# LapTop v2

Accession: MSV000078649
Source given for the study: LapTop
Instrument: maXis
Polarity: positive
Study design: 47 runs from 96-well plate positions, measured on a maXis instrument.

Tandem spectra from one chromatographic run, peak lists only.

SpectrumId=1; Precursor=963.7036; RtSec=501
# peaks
* 683.3588:999
* 961.6944:941
* 960.6749:696
* 521.3069:551
* 960.1703:493
* 960.7335:468
* 684.3632:456
* 961.5989:414
* 961.1700:394
* 959.6820:390
//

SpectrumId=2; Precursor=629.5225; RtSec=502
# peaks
* 173.1535:999
* 627.4758:619
* 345.2041:475
* 626.4410:414
* 369.2669:369
* 346.2107:336
* 543.3801:327
* 174.1510:286
* 289.2364:280
* 626.4747:278
//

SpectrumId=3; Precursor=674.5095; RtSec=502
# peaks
* 640.4442:999
* 640.9440:648
* 641.4474:298
* 671.5014:144
* 641.9459:130
* 672.5031:117
* 391.2400:91
* 671.4506:89
* 642.4471:69
* 265.9581:65
//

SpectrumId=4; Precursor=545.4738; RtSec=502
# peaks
* 261.1474:999
* 543.3937:314
* 262.1512:212
* 233.1113:205
* 179.0651:158
* 258.1241:154
* 164.0746:141
* 337.1302:134
* 344.2212:132
* 417.3148:132
//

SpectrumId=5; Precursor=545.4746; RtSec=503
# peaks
* 261.1466:999
* 262.1507:221
* 235.1317:63
* 291.1864:58
* 213.0931:56
* 275.1669:50
* 289.1888:50
* 97.0611:49
* 359.2650:47
* 72.8825:46
//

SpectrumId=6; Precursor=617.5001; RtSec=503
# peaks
* 333.1678:999
* 615.4263:623
* 614.4407:356
* 361.1925:297
* 362.1995:280
* 317.1845:244
* 249.1422:241
* 335.1874:211
* 363.2122:208
* 261.1424:204
//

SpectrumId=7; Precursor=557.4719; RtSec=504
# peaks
* 301.1775:999
* 302.1749:387
* 555.4058:297
* 277.1712:217
* 442.3327:202
* 275.1265:188
* 403.3140:179
* 312.3130:167
* 317.1943:165
* 489.4013:165
//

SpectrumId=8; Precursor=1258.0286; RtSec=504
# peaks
* 226.9551:999
* 216.9215:892
* 306.9803:861
* 1255.8275:845
* 655.7913:830
* 174.9433:799
* 891.5854:784
* 664.3436:769
* 430.9104:753
* 807.1268:738
//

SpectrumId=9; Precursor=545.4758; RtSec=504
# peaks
* 261.1465:999
* 262.1506:238
* 145.1009:55
* 119.0839:51
* 263.1479:51
* 264.1527:47
* 291.1902:46
* 163.1149:33
* 275.1541:31
* 543.4117:29
//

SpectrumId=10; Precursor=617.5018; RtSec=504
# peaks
* 333.1681:999
* 615.4288:561
* 335.1797:494
* 331.1545:292
* 347.2090:288
* 363.2157:288
* 364.2179:249
* 323.0664:237
* 614.4313:233
* 177.0935:229
//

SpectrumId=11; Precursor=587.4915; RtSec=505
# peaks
* 317.1719:999
* 585.4685:345
* 307.1859:246
* 318.1691:234
* 305.1714:157
* 315.1628:147
* 301.1717:145
* 585.4160:143
* 302.1864:130
* 333.2062:130
//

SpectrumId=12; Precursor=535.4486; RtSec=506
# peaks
* 533.4112:999
* 532.4161:825
* 263.1552:669
* 129.9881:504
* 137.1094:504
* 361.3190:504
* 233.1167:458
* 337.8177:440
* 404.1898:431
* 485.4687:431
//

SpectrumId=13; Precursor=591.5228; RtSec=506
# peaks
* 307.1877:999
* 589.4449:504
* 308.1924:447
* 309.1938:328
* 305.1768:197
* 168.0690:147
* 142.1257:138
* 332.2815:138
* 211.0982:136
* 484.4965:136
//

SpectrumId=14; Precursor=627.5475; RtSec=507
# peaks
* 345.2323:999
* 373.2328:608
* 625.9734:568
* 625.4811:537
* 625.5325:422
* 346.2342:417
* 347.2484:360
* 375.2454:320
* 317.1991:284
* 445.3719:275
//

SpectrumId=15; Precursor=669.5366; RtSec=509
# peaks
* 667.5464:999
* 417.2619:935
* 667.5271:926
* 226.9707:912
* 413.3042:668
* 667.6121:629
* 401.2725:448
* 401.2502:424
* 666.5536:390
* 197.9862:385
//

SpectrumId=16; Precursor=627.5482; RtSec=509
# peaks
* 345.2317:999
* 625.4999:491
* 625.9832:424
* 375.2741:420
* 333.1925:403
* 373.2725:365
* 343.2168:336
* 346.2330:323
* 371.2650:323
* 348.2515:311
//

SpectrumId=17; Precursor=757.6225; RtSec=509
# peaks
* 757.6111:999
* 501.3214:428
* 401.2634:312
* 755.6207:304
* 503.3412:220
* 504.3540:175
* 445.2936:167
* 345.2255:161
* 502.3163:161
* 445.3321:153
//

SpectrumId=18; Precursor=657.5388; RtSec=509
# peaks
* 401.2655:999
* 402.2724:304
* 400.2580:198
* 403.2841:189
* 399.2515:173
* 655.5204:164
* 654.5452:152
* 654.6373:138
* 485.3937:122
* 655.5461:107
//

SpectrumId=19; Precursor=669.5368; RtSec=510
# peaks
* 667.4576:999
* 417.2285:737
* 413.2719:382
* 387.2118:324
* 601.4522:308
* 265.9636:305
* 666.4902:299
* 226.9515:271
* 391.2445:253
* 401.2390:253
//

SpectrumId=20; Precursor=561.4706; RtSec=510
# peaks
* 559.4398:999
* 559.3807:597
* 277.1340:450
* 249.1093:353
* 164.0915:315
* 402.1090:304
* 385.1142:293
* 275.1291:288
* 263.1516:271
* 415.8783:271
//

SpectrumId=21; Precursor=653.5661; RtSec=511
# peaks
* 401.2306:999
* 345.2053:361
* 399.2185:259
* 397.1876:245
* 651.5123:210
* 651.7088:207
* 402.2290:195
* 651.4657:189
* 371.1976:175
* 492.8124:172
//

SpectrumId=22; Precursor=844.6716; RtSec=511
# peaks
* 841.5734:999
* 842.5834:434
* 841.6710:347
* 842.6673:223
* 365.1336:188
* 545.4182:185
* 585.3487:185
* 557.3123:177
* 249.1495:167
* 205.0856:162
//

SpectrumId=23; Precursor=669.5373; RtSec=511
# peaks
* 667.5000:999
* 226.9526:930
* 391.2491:797
* 666.4900:647
* 666.3857:532
* 667.4673:532
* 605.4626:502
* 667.1272:502
* 375.2238:491
* 661.9705:491
//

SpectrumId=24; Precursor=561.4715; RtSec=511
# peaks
* 559.4376:999
* 559.3997:629
* 305.1697:338
* 351.2388:312
* 455.9576:312
* 174.1029:290
* 559.5399:279
* 424.2742:274
* 158.9613:269
* 207.1412:269
//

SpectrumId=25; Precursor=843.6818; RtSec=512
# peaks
* 841.5790:999
* 226.9533:806
* 840.5732:640
* 491.3702:513
* 840.6524:466
* 839.5599:453
* 463.9067:440
* 540.8736:400
* 430.8975:393
* 294.9279:380
//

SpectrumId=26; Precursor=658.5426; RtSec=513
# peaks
* 401.2323:999
* 402.2367:364
* 654.9375:96
* 173.1552:94
* 655.4516:93
* 115.1146:90
* 231.2030:86
* 317.1750:78
* 656.4607:66
* 403.2421:61
//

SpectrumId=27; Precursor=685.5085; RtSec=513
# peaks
* 401.2321:999
* 683.4896:483
* 402.2398:309
* 265.9763:229
* 620.4598:229
* 683.5632:229
* 403.2449:208
* 682.5615:196
* 429.2600:181
* 346.2104:164
//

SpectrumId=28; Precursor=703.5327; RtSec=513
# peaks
* 669.4693:999
* 669.9689:976
* 701.5028:488
* 670.4678:470
* 226.9550:200
* 670.9709:164
* 365.1360:147
* 700.5056:127
* 261.1504:109
* 417.2234:85
//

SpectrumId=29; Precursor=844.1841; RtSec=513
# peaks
* 841.5660:999
* 842.5820:584
* 841.6036:404
* 840.6511:363
* 335.1775:314
* 840.8583:307
* 446.3923:277
* 841.6690:262
* 391.2100:258
* 430.9134:254
//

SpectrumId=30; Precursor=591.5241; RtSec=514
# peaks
* 307.1924:999
* 589.4454:669
* 333.2032:366
* 588.4569:238
* 320.1993:216
* 305.1808:206
* 349.2660:206
* 184.9057:176
* 233.9043:176
* 570.4155:170
//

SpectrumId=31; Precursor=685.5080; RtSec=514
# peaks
* 401.2325:999
* 402.2368:463
* 403.2464:363
* 429.2681:350
* 683.4880:305
* 404.2556:259
* 345.2065:167
* 487.3434:127
* 683.9724:104
* 430.2744:98
//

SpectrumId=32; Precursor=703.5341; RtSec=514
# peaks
* 669.4707:999
* 669.9717:949
* 670.4747:320
* 701.5057:306
* 226.9535:173
* 365.1383:125
* 670.9789:122
* 699.4814:96
* 362.9246:90
* 158.9622:67
//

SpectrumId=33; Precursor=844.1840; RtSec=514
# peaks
* 841.6063:999
* 842.5884:916
* 841.9110:315
* 265.9573:275
* 395.2385:243
* 777.6220:235
* 840.6221:235
* 686.4449:228
* 842.2574:206
* 318.0339:203
//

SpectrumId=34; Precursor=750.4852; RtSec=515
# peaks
* 709.3801:999
* 711.3839:645
* 710.3842:423
* 712.3847:310
* 693.3490:248
* 748.5255:173
* 669.4659:159
* 694.3587:153
* 669.9709:131
* 670.4737:123
//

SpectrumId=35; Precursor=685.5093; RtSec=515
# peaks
* 401.2323:999
* 403.2463:737
* 317.1653:367
* 402.2307:364
* 682.5812:307
* 681.5715:276
* 683.4924:248
* 249.1093:208
* 429.2602:185
* 427.2542:182
//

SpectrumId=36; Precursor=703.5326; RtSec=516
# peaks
* 669.4670:999
* 669.9696:578
* 670.4681:292
* 701.4984:203
* 226.9509:151
* 670.9689:147
* 365.1379:103
* 430.9108:86
* 417.2329:68
* 294.9382:55
//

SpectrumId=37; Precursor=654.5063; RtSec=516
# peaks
* 401.2296:999
* 402.2358:270
* 652.5062:215
* 371.2413:193
* 185.1357:192
* 226.9498:184
* 429.2838:177
* 654.5118:157
* 411.3580:148
* 239.1288:133
//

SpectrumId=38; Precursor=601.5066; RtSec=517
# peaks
* 317.1716:999
* 599.4296:158
* 319.1856:135
* 315.1595:95
* 307.1927:94
* 318.1801:93
* 219.0632:66
* 348.2134:64
* 345.1972:56
* 320.2165:54
//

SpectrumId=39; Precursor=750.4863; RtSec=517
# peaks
* 709.3799:999
* 711.3822:625
* 710.3831:398
* 693.3477:281
* 712.3844:193
* 695.3522:184
* 713.3850:164
* 685.4342:150
* 748.5104:145
* 747.5557:123
//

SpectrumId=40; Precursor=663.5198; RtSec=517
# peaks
* 495.2666:999
* 439.2040:881
* 551.3278:729
* 383.1409:681
* 327.0794:675
* 607.3859:633
* 661.4995:589
* 608.3925:410
* 251.0424:350
* 440.2070:347
//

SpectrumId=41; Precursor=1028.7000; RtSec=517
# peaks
* 365.1353:999
* 366.1374:342
* 686.4384:124
* 685.4329:107
* 226.9517:63
* 367.1371:56
* 1026.7078:52
* 1025.7466:49
* 363.1786:47
* 685.4843:42
//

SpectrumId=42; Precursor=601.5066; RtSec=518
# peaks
* 317.1723:999
* 318.1752:300
* 319.1883:99
* 599.4101:94
* 315.1566:64
* 345.2030:52
* 599.4578:52
* 291.1876:49
* 347.2172:48
* 343.1834:38
//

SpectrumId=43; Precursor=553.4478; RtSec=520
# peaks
* 313.1802:999
* 314.1829:430
* 315.1737:114
* 550.6411:111
* 551.4670:111
* 263.2024:83
* 316.1851:79
* 220.2377:75
* 354.2133:75
* 198.9945:74
//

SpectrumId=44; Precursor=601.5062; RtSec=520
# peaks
* 317.1724:999
* 318.1738:198
* 319.1824:126
* 599.4199:62
* 345.2042:56
* 598.4053:46
* 125.0961:44
* 307.1892:43
* 299.9586:40
* 365.1266:39
//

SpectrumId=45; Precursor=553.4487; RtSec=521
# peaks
* 313.1797:999
* 314.1836:251
* 315.1824:119
* 263.1994:62
* 142.9375:36
* 551.4589:29
* 177.8218:26
* 316.1886:24
* 522.3685:23
* 311.9122:22
//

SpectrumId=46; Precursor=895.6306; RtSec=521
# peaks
* 313.1811:999
* 553.3898:750
* 365.1343:679
* 314.1845:492
* 893.6293:340
* 764.5466:264
* 226.9519:261
* 892.6724:249
* 892.5747:246
* 367.2104:237
//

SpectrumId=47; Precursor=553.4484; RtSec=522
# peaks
* 313.1808:999
* 314.1852:220
* 315.1737:125
* 298.3488:79
* 411.3645:74
* 550.6259:70
* 499.6114:66
* 133.0760:63
* 322.3018:60
* 164.1525:57
//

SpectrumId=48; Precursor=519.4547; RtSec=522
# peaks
* 263.1615:999
* 264.1629:521
* 517.4048:192
* 264.0544:177
* 198.7757:161
* 46.9009:152
* 230.2830:152
* 159.1166:143
* 131.9838:140
* 128.9270:134
//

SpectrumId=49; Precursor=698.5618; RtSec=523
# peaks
* 226.9510:999
* 698.5563:674
* 695.5263:518
* 696.9496:476
* 682.1904:320
* 362.9222:308
* 311.2840:291
* 696.4748:291
* 669.4637:287
* 237.0430:274
//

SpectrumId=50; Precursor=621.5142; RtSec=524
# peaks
* 619.5048:999
* 211.1084:363
* 317.1931:329
* 217.1016:262
* 164.9332:250
* 364.2567:231
* 433.3753:204
* 618.5056:195
* 171.0837:177
* 130.0260:161
//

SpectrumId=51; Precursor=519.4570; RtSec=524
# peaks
* 263.1819:999
* 264.1841:182
* 263.2414:76
* 149.1442:69
* 206.1402:67
* 153.1438:66
* 341.2634:64
* 121.0700:62
* 109.1120:61
* 185.0336:61
//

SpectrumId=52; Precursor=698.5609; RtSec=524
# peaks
* 226.9706:999
* 695.5633:717
* 417.2602:621
* 696.5862:552
* 696.0364:360
* 696.5258:308
* 631.5523:282
* 627.5244:278
* 430.9575:269
* 239.1495:265
//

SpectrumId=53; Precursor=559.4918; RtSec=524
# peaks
* 275.1849:999
* 276.1838:211
* 261.1649:160
* 557.4650:129
* 273.1781:75
* 305.2238:68
* 556.0931:67
* 277.1923:60
* 256.2157:59
* 289.1944:59
//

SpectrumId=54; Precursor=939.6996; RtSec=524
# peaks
* 683.4199:999
* 659.4115:826
* 317.1953:480
* 405.1644:423
* 777.6136:411
* 937.7159:411
* 497.3569:318
* 936.7552:290
* 226.9684:282
* 645.4510:274
//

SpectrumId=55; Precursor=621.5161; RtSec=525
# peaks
* 619.5076:999
* 363.2447:347
* 618.4791:233
* 619.6026:213
* 226.0003:209
* 328.2563:209
* 183.1582:192
* 500.3145:189
* 207.1119:182
* 164.9372:175
//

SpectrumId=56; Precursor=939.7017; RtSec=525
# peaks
* 497.3623:999
* 683.4204:939
* 937.7538:813
* 405.1718:780
* 684.4279:760
* 233.1359:741
* 158.9726:695
* 659.4103:608
* 937.7150:602
* 265.9890:542
//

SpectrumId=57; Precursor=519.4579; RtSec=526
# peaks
* 263.1816:999
* 217.1384:222
* 141.0980:168
* 517.4413:166
* 197.1019:155
* 178.1467:142
* 453.2294:142
* 264.1818:128
* 93.0748:120
* 473.3197:118
//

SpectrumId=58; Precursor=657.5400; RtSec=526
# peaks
* 401.2636:999
* 402.2667:337
* 403.2725:175
* 404.2773:106
* 415.3424:103
* 655.5133:92
* 632.0067:74
* 375.2429:70
* 653.8442:69
* 266.1328:68
//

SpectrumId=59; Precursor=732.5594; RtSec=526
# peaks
* 698.4866:999
* 698.9874:876
* 699.4850:388
* 729.5350:182
* 699.9927:175
* 730.5276:164
* 729.5971:104
* 420.2524:95
* 730.1218:78
* 697.4707:77
//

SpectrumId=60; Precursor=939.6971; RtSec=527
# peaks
* 683.3511:999
* 659.3680:960
* 777.5558:674
* 937.6345:636
* 698.4875:577
* 685.3669:545
* 684.3759:538
* 347.0946:532
* 223.0925:493
* 361.1985:480
//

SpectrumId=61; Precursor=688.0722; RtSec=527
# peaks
* 686.4950:999
* 685.4999:730
* 685.4312:655
* 402.2375:495
* 403.2451:395
* 401.2332:383
* 173.1543:330
* 686.1418:298
* 684.4858:296
* 683.9635:284
//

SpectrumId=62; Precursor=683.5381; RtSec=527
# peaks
* 401.2295:999
* 142.9419:273
* 681.4626:246
* 681.5245:244
* 267.1216:203
* 680.4752:193
* 429.2838:180
* 174.1550:163
* 681.9841:154
* 601.4367:150
//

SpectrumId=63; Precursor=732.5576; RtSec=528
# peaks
* 698.4891:999
* 698.9904:764
* 699.4869:363
* 226.9528:140
* 729.5356:131
* 699.9861:92
* 731.0260:82
* 730.5234:74
* 709.9842:51
* 129.9929:46
//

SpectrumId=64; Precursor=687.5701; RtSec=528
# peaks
* 685.4979:999
* 684.4910:770
* 401.2309:757
* 173.1535:523
* 685.4401:517
* 214.1557:480
* 683.9629:442
* 402.2342:315
* 231.1967:285
* 683.4684:279
//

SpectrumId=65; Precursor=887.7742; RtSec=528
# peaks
* 885.6304:999
* 631.4177:438
* 90.9767:340
* 226.9509:340
* 333.1962:312
* 884.6481:305
* 630.4041:287
* 629.3902:252
* 232.9098:242
* 602.3481:242
//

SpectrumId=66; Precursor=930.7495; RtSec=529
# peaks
* 927.6531:999
* 928.6687:352
* 232.8979:321
* 465.2141:314
* 926.6348:298
* 226.9537:294
* 430.9171:259
* 401.9327:256
* 545.4169:232
* 875.0444:232
//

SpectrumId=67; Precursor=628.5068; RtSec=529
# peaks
* 345.2030:999
* 347.2191:872
* 625.4766:636
* 625.4247:587
* 626.9055:557
* 301.2140:442
* 348.2230:430
* 570.0502:406
* 159.0818:394
* 593.5107:387
//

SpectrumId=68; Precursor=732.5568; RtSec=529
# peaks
* 698.5350:999
* 699.0370:755
* 699.5362:430
* 700.0382:107
* 730.5765:102
* 729.5815:82
* 730.1953:67
* 700.5370:52
* 226.9677:52
* 667.5357:47
//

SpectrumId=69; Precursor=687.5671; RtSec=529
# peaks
* 685.5536:999
* 685.4824:739
* 401.2544:688
* 684.5204:627
* 214.1667:410
* 185.1466:268
* 173.1653:265
* 403.2657:247
* 313.2239:240
* 271.9396:232
//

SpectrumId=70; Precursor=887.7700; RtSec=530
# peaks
* 885.7049:999
* 629.4408:816
* 631.4540:799
* 226.9672:668
* 419.2628:502
* 884.6604:422
* 884.6971:422
* 585.4336:400
* 884.7697:388
* 164.9298:371
//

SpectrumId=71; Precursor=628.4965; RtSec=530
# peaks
* 345.2287:999
* 625.4925:825
* 348.2521:755
* 626.5336:594
* 317.1868:538
* 343.2142:524
* 209.1318:496
* 625.5255:496
* 75.9529:475
* 321.1738:468
//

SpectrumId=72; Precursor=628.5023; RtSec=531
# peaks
* 343.2167:999
* 226.9649:963
* 625.4860:917
* 317.1804:789
* 345.2269:761
* 625.6714:632
* 605.1149:623
* 626.5264:568
* 347.2424:559
* 483.4218:559
//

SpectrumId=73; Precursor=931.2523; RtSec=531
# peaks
* 929.7189:999
* 267.1776:683
* 928.7149:679
* 927.7186:662
* 226.9643:508
* 621.3682:508
* 335.2062:404
* 498.9392:379
* 291.1841:371
* 861.6862:320
//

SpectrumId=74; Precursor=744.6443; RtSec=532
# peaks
* 226.9648:999
* 741.5706:442
* 742.6071:427
* 485.3187:423
* 742.5582:417
* 698.5283:334
* 401.9623:280
* 430.9463:226
* 164.9316:223
* 469.9625:210
//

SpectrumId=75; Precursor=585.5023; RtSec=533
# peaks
* 301.1775:999
* 302.1820:525
* 331.1920:323
* 328.2440:302
* 331.2256:257
* 158.9681:244
* 582.8986:199
* 583.4490:199
* 582.4540:166
* 303.2019:163
//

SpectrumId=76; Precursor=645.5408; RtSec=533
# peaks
* 333.1614:999
* 642.4985:930
* 643.4520:890
* 265.1104:781
* 361.2370:781
* 643.4884:771
* 164.9243:761
* 233.0783:712
* 386.2469:682
* 234.0832:643
//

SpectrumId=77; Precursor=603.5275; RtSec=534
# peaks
* 319.1869:999
* 320.1947:363
* 601.4874:275
* 158.9626:204
* 345.2041:199
* 226.9515:190
* 346.2006:183
* 600.4434:153
* 601.4313:153
* 601.4581:134
//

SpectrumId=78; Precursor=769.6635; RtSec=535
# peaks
* 767.5962:999
* 226.9528:877
* 698.4903:640
* 767.5562:555
* 485.2912:450
* 698.9895:396
* 487.3004:362
* 488.3418:325
* 158.9646:288
* 362.9266:261
//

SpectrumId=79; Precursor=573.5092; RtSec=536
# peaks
* 261.1473:999
* 262.1494:238
* 411.3596:172
* 571.4469:134
* 571.4827:125
* 177.1943:123
* 275.1631:115
* 263.1679:113
* 571.4080:108
* 275.2687:104
//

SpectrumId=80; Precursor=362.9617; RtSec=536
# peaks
* 226.9507:999
* 158.9640:854
* 332.1978:370
* 229.0056:351
* 360.2460:337
* 216.0850:331
* 228.9545:331
* 361.3792:331
* 213.9622:318
* 279.1456:311
//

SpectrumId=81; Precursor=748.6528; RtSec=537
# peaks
* 745.5422:999
* 746.5542:541
* 745.0370:513
* 746.4962:508
* 462.2819:442
* 745.1755:420
* 711.3801:415
* 497.3131:382
* 712.3754:366
* 226.9551:339
//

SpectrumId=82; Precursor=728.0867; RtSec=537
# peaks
* 698.4856:999
* 726.4998:971
* 685.4354:571
* 725.5424:476
* 546.5208:406
* 365.1457:391
* 262.2567:376
* 724.5750:345
* 698.9919:330
* 594.4569:315
//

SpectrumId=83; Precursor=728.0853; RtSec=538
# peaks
* 726.5065:999
* 725.5379:342
* 262.2499:325
* 698.4901:306
* 698.9841:248
* 280.2582:243
* 724.4810:232
* 725.1722:232
* 119.0884:212
* 719.6630:199
//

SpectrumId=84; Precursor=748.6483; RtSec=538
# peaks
* 251.0904:999
* 710.3906:804
* 746.5387:797
* 709.3738:767
* 745.5480:695
* 226.9562:594
* 711.3761:550
* 145.0686:456
* 746.2407:442
* 710.3047:434
//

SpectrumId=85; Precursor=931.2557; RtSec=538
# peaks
* 929.6710:999
* 226.9524:923
* 158.9616:643
* 645.4103:643
* 265.9618:526
* 304.9761:502
* 267.1571:485
* 447.2784:462
* 927.6884:456
* 927.6223:380
//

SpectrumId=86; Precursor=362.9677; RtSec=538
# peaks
* 158.9636:999
* 243.0987:238
* 321.2109:210
* 90.9768:203
* 360.3446:192
* 361.1891:192
* 153.0678:182
* 184.8810:171
* 319.1614:171
* 119.0928:168
//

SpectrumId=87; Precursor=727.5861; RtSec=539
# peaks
* 725.5153:999
* 685.4402:593
* 262.2527:478
* 686.4332:452
* 725.8188:409
* 723.5709:394
* 698.4830:373
* 365.1449:329
* 726.0493:311
* 724.5887:308
//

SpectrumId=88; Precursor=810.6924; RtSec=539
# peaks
* 265.9625:999
* 807.6216:808
* 807.5739:744
* 226.9580:730
* 537.9028:652
* 401.9412:638
* 469.9269:623
* 365.1301:588
* 806.5767:546
* 626.5004:531
//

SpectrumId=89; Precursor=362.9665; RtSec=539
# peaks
* 226.9555:999
* 158.9632:637
* 243.1157:576
* 361.2278:576
* 164.0817:301
* 190.1994:296
* 316.1949:280
* 347.1725:280
* 139.0372:275
* 140.0544:270
//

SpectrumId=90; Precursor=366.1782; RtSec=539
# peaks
* 65.9624:999
* 243.1383:999
* 291.1567:874
* 295.0821:856
* 333.2793:838
* 225.1077:803
* 320.1143:767
* 188.8388:749
* 129.9817:731
* 243.1052:731
//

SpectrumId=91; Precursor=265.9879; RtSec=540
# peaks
* 264.1568:999
* 139.1099:906
* 210.0912:888
* 234.1472:888
* 133.0925:851
* 208.8221:833
* 205.1345:777
* 208.0986:777
* 129.9854:759
* 249.1503:759
//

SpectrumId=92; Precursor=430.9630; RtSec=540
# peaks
* 226.9500:999
* 158.9642:317
* 311.2921:238
* 365.1349:167
* 362.2342:128
* 122.9735:123
* 333.2136:120
* 421.8042:118
* 312.3241:106
* 281.1395:103
//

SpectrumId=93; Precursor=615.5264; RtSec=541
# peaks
* 317.1728:999
* 318.1751:500
* 333.2064:397
* 319.1845:276
* 613.4811:177
* 603.6522:168
* 271.1668:161
* 613.5516:161
* 289.2222:155
* 306.1800:152
//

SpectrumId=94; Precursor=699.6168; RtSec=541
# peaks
* 226.9519:999
* 417.2253:617
* 158.9646:589
* 697.5065:503
* 401.2243:341
* 362.9263:329
* 631.4920:329
* 633.5225:304
* 417.2847:296
* 412.1483:268
//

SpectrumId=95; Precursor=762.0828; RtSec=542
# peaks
* 727.5101:999
* 728.0051:573
* 728.5112:375
* 759.5609:203
* 729.5099:165
* 727.0041:151
* 729.0131:140
* 760.5720:122
* 744.4976:79
* 760.5259:77
//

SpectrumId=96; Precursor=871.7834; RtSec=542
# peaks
* 869.6254:999
* 226.9505:404
* 430.9135:330
* 867.5933:229
* 401.9286:215
* 362.9205:213
* 498.8999:183
* 869.7310:170
* 559.5165:162
* 869.1254:162
//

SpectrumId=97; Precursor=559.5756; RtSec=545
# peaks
* 372.4283:999
* 224.2010:892
* 540.1888:892
* 278.2125:799
* 281.1389:769
* 305.2129:738
* 429.3391:738
* 261.1424:707
* 117.0506:676
* 203.0657:646
//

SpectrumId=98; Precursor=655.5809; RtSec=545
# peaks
* 226.9489:999
* 653.5382:751
* 653.4534:656
* 311.2946:481
* 629.0995:459
* 389.2277:445
* 109.1031:430
* 371.2431:379
* 653.1131:379
* 345.1989:372
//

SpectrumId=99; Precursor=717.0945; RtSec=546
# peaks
* 715.5161:999
* 714.4932:758
* 243.1814:699
* 173.1559:640
* 714.5511:625
* 713.5249:610
* 185.1363:531
* 231.1950:531
* 233.1727:453
* 715.0286:423
//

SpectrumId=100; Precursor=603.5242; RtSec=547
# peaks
* 347.2181:999
* 348.2235:230
* 317.1814:185
* 129.9891:164
* 319.1844:139
* 226.9562:131
* 303.2737:112
* 533.4637:112
* 314.2767:110
* 252.8951:105
//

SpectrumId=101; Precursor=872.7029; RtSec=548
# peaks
* 226.9505:999
* 265.9571:650
* 430.9147:587
* 869.6327:489
* 158.9636:438
* 559.5085:438
* 870.6303:404
* 533.4135:353
* 401.9344:332
* 362.9252:281
//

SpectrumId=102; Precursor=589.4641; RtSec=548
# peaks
* 587.4792:999
* 586.4730:782
* 587.5514:726
* 587.4595:716
* 559.3986:537
* 366.1044:528
* 227.1945:518
* 216.9205:509
* 275.1610:509
* 195.1035:462
//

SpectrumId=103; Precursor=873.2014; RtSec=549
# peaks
* 869.6215:999
* 871.6292:948
* 870.6548:722
* 226.9578:579
* 870.6024:523
* 265.9652:512
* 469.9279:466
* 853.3821:466
* 498.9021:430
* 362.9288:389
//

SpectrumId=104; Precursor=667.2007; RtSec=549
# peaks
* 226.9533:999
* 665.4771:743
* 158.9668:621
* 559.3781:589
* 365.1405:557
* 663.5092:512
* 325.1985:493
* 362.9231:487
* 663.5262:461
* 366.1307:448
//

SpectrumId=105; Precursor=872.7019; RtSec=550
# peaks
* 226.9535:999
* 430.9075:749
* 362.9253:692
* 869.6500:626
* 870.5907:626
* 265.9638:484
* 469.9290:396
* 870.6675:361
* 869.7510:307
* 294.9360:300
//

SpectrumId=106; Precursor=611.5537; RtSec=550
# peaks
* 329.2056:999
* 609.4633:989
* 609.4044:948
* 205.0829:622
* 267.1572:622
* 119.0709:591
* 327.1942:561
* 590.0690:561
* 226.9579:500
* 255.1586:500
//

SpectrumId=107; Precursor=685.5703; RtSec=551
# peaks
* 401.2301:999
* 402.2300:319
* 403.2479:270
* 682.5338:188
* 243.9433:136
* 129.9838:107
* 546.3771:103
* 249.1120:95
* 375.2291:94
* 355.2924:92
//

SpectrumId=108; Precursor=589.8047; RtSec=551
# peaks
* 587.4798:999
* 587.4144:777
* 587.5458:733
* 356.1476:644
* 197.9778:610
* 199.0845:600
* 587.5202:600
* 226.9576:588
* 249.1026:577
* 217.0799:566
//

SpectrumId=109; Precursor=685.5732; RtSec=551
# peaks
* 401.2306:999
* 402.2340:316
* 683.5132:172
* 682.5353:146
* 385.2040:101
* 681.5284:80
* 403.2364:78
* 682.1476:75
* 248.2495:74
* 431.2748:74
//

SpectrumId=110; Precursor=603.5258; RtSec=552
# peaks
* 347.2193:999
* 129.9872:179
* 348.2195:163
* 158.9639:128
* 226.9516:115
* 265.9604:113
* 319.1956:110
* 365.1272:97
* 320.2382:85
* 563.3940:82
//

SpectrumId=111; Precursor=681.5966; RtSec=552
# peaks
* 401.2279:999
* 679.4814:203
* 365.1332:201
* 402.2318:183
* 678.4775:177
* 401.3200:100
* 331.2415:98
* 247.7610:90
* 679.5491:88
* 226.9488:87
//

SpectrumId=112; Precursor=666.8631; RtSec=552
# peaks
* 663.5021:999
* 226.9521:799
* 158.9594:542
* 663.4507:377
* 664.5062:364
* 273.2597:351
* 410.2848:289
* 411.2480:289
* 281.1794:257
* 664.4630:257
//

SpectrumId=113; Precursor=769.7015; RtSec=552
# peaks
* 226.9503:999
* 265.9600:261
* 158.9643:257
* 362.9315:250
* 485.2824:228
* 430.9178:212
* 767.5653:190
* 457.2534:177
* 487.2969:152
* 706.4875:145
//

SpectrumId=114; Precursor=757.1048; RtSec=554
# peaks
* 755.5947:999
* 755.5349:464
* 728.0131:364
* 727.5098:280
* 753.5463:258
* 226.9538:240
* 401.9421:210
* 753.7226:148
* 728.5185:146
* 685.4366:140
//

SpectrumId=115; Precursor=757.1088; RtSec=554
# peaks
* 755.5978:999
* 755.5204:894
* 362.9273:418
* 727.5024:386
* 728.0073:323
* 265.9637:265
* 754.5710:248
* 754.6396:183
* 713.4075:175
* 754.4736:175
//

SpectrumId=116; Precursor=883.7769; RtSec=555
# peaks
* 265.9588:999
* 880.5985:625
* 881.6439:574
* 881.7053:529
* 362.9195:458
* 304.9752:445
* 364.2274:393
* 748.0333:393
* 226.9531:367
* 161.0466:361
//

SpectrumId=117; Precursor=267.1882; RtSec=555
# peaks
* 249.1485:999
* 265.1383:606
* 231.8502:367
* 129.9873:345
* 191.7792:319
* 142.0758:271
* 265.0972:271
* 163.0717:234
* 150.0978:229
* 232.1126:229
//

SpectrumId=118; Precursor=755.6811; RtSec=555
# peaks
* 753.5133:999
* 753.6147:989
* 689.5530:887
* 753.5738:846
* 719.4961:805
* 265.9609:744
* 322.1378:642
* 705.4838:601
* 685.5020:591
* 721.8561:591
//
